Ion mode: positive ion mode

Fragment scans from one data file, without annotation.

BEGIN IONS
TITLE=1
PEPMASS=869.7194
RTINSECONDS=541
96.6366 5
869.7200 100
END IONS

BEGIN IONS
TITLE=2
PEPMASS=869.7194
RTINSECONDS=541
96.6365 5
869.7194 100
END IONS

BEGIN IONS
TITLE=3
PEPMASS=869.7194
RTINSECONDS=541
869.7198 100
END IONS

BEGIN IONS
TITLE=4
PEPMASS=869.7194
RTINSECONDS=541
869.7196 100
END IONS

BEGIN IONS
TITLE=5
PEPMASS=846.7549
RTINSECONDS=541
95.0855 8
547.4718 41
575.5030 100
576.5062 9
846.7480 95
END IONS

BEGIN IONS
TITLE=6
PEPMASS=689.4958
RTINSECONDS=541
109.1011 3
405.2246 2
517.3856 2
689.4956 100
END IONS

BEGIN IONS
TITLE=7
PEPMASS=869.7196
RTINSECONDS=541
869.7197 100
END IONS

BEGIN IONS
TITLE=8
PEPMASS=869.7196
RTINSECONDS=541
96.6366 5
869.7195 100
END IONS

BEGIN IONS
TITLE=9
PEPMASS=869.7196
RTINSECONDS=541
96.6365 5
869.7194 100
END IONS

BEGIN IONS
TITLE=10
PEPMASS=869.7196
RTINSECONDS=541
96.6366 5
869.7200 100
END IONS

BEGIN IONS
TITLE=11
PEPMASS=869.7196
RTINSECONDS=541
869.7194 100
END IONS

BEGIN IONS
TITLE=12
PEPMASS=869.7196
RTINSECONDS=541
869.7201 100
END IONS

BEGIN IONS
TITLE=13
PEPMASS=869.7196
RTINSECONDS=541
869.7195 100
END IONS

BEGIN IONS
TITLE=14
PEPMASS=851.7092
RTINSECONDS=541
851.7091 100
END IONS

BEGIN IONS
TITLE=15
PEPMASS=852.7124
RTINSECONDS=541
94.7469 5
852.7128 100
END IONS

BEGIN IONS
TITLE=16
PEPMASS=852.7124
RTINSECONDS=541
94.7469 5
852.7127 100
END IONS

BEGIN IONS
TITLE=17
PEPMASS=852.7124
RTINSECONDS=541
94.7468 5
852.7127 100
END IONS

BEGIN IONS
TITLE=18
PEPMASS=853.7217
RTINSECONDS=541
853.2459 12
853.7213 100
END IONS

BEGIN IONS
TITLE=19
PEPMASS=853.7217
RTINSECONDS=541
94.8591 5
853.7222 100
END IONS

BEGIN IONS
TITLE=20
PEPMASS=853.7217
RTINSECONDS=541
94.8589 5
853.7215 100
END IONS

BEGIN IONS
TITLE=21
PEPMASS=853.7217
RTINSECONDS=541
94.8589 5
853.7212 100
END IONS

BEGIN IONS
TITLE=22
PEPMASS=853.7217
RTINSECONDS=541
853.7222 100
END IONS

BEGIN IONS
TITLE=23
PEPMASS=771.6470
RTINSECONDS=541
771.6469 100
END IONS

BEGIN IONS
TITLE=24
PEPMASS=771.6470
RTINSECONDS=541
81.0700 1
95.0854 1
515.4070 1
517.4232 1
771.6465 100
END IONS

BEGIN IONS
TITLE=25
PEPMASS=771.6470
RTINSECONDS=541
85.7394 5
771.6458 100
END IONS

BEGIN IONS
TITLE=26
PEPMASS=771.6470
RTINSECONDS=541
85.7394 4
771.6440 100
END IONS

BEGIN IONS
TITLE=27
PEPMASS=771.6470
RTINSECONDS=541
85.7394 5
771.6460 100
END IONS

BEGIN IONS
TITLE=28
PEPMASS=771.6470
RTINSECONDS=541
771.6460 100
END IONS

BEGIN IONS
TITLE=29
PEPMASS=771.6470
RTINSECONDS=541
771.6485 100
END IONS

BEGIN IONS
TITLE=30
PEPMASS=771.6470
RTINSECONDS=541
771.6479 100
END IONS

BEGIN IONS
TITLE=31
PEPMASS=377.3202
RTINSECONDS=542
359.3423 41
377.3218 100
END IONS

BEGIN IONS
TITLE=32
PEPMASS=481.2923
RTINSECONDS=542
355.2245 39
481.2922 100
END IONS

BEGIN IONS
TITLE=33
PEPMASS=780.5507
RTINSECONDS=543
780.5507 100
END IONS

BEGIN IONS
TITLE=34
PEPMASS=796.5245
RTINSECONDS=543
796.5245 100
END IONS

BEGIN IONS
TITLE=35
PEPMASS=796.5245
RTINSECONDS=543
613.4069 76
737.4512 100
END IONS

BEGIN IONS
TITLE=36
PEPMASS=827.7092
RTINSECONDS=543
827.7092 100
END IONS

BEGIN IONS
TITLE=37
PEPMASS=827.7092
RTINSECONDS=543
91.9686 5
95.0854 1
827.7095 100
END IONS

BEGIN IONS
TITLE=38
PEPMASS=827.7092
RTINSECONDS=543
827.7104 100
END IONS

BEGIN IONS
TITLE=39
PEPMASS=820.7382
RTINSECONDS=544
820.7380 100
END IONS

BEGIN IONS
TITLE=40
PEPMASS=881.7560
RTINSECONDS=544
881.7560 100
END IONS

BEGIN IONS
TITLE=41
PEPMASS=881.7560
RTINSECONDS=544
95.0855 3
97.9739 5
881.7555 100
END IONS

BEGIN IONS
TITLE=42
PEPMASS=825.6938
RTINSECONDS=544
825.6938 100
END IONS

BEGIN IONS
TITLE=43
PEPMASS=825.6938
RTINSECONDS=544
825.6935 100
END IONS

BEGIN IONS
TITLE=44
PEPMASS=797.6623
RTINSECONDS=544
797.6623 100
END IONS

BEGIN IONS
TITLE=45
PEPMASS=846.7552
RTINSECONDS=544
846.7548 100
END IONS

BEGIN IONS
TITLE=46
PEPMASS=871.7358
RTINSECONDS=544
871.7355 100
END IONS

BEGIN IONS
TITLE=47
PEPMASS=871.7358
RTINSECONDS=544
96.8606 5
871.7351 100
END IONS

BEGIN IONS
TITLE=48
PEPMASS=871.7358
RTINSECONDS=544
96.8605 5
871.7343 100
END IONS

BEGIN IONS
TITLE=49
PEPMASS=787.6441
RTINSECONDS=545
87.5164 4
184.0734 5
787.6378 100
END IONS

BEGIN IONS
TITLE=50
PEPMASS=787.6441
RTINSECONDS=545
87.5163 4
184.0733 5
787.6360 100
END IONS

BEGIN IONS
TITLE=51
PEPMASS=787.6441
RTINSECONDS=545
87.5164 4
184.0733 6
787.6369 100
END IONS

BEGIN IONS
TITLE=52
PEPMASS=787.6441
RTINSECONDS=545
184.0734 10
787.6353 100
END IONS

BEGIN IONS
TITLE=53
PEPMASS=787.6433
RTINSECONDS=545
86.0965 5
124.9998 3
184.0733 16
787.6410 100
END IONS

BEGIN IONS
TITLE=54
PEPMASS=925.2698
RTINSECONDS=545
924.2690 100
925.2699 88
END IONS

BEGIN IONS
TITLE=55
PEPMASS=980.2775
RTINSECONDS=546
980.2776 100
END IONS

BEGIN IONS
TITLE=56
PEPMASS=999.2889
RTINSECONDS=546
998.2884 100
999.2892 100
END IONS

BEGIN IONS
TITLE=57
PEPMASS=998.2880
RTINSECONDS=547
998.2883 100
END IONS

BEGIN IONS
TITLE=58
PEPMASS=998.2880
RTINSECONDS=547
114.0734 15
149.0450 40
167.0555 15
225.0430 65
266.9994 23
268.9784 29
281.0510 26
283.0302 28
285.0098 67
299.0618 60
355.0699 100
359.0283 28
371.1011 48
429.0885 53
END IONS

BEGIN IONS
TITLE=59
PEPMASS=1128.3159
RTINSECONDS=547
1128.3160 100
END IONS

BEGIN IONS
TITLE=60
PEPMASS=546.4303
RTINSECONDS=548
150.0549 100
546.4297 34
END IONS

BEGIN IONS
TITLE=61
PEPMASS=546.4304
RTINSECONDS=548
150.0550 100
546.4303 34
END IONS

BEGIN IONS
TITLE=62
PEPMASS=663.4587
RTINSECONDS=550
663.4583 100
END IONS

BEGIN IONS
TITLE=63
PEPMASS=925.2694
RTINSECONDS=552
924.2689 100
925.2697 93
END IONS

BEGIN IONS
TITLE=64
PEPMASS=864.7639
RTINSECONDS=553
864.7639 100
END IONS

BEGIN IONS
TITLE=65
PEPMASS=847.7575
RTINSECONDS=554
846.7542 100
847.7574 60
END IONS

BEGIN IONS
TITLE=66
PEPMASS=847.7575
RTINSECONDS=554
239.0949 53
575.5031 55
576.5063 100
847.7681 97
END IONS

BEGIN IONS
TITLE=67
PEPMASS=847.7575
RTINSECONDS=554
548.4752 37
575.5031 57
576.5066 100
END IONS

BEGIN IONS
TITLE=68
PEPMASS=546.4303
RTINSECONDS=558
150.0550 58
546.4302 100
END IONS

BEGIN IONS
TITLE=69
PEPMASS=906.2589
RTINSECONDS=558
114.0734 31
149.0450 53
167.0555 31
221.0846 33
225.0431 55
239.0951 32
268.9784 15
281.0512 19
283.0304 21
285.0098 30
299.0619 49
355.0699 90
359.0287 32
429.0887 100
END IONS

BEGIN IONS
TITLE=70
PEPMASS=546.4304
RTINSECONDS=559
150.0549 55
546.4301 100
END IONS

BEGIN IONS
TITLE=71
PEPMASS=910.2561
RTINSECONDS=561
114.0734 100
END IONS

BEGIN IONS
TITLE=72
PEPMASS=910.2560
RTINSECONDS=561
909.7893 72
910.2542 100
END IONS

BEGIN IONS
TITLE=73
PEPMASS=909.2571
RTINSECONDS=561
355.0698 20
909.2551 100
END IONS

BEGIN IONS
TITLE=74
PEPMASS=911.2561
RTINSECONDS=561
906.2588 100
907.2596 85
908.2580 77
909.2571 44
911.2561 9
END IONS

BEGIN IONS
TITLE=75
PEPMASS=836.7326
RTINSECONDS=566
836.7325 100
END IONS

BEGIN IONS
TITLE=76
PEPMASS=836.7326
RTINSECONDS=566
547.4716 100
836.7357 21
END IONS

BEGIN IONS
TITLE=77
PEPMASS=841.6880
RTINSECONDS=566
93.5219 5
841.6884 100
END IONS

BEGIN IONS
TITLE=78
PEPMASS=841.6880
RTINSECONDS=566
93.5219 5
841.6884 100
END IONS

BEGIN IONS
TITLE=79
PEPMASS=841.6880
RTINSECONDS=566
93.5219 5
841.6884 100
END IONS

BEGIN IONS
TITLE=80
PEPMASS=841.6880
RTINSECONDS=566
93.5219 5
841.6883 100
END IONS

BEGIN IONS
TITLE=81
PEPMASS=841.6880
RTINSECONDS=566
841.6882 100
END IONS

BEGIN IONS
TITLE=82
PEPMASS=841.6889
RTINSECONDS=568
841.6886 100
END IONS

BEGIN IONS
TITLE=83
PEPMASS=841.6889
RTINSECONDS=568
93.5219 5
841.6862 100
END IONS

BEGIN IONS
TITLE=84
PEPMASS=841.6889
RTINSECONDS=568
93.5219 5
841.6879 100
END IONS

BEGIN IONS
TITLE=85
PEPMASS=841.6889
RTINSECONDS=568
841.6829 100
END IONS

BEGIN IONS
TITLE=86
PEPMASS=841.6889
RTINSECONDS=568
93.5218 5
841.6879 100
END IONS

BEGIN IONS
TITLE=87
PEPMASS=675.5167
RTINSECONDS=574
75.0580 5
675.5165 100
END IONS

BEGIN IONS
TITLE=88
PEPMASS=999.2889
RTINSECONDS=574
998.2878 100
999.2889 89
END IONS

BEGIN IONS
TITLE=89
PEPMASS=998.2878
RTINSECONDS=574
998.2878 100
END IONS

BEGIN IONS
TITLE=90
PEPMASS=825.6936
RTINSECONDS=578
91.7446 5
825.6935 100
END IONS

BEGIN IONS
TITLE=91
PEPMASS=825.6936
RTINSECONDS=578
91.7447 5
825.6935 100
END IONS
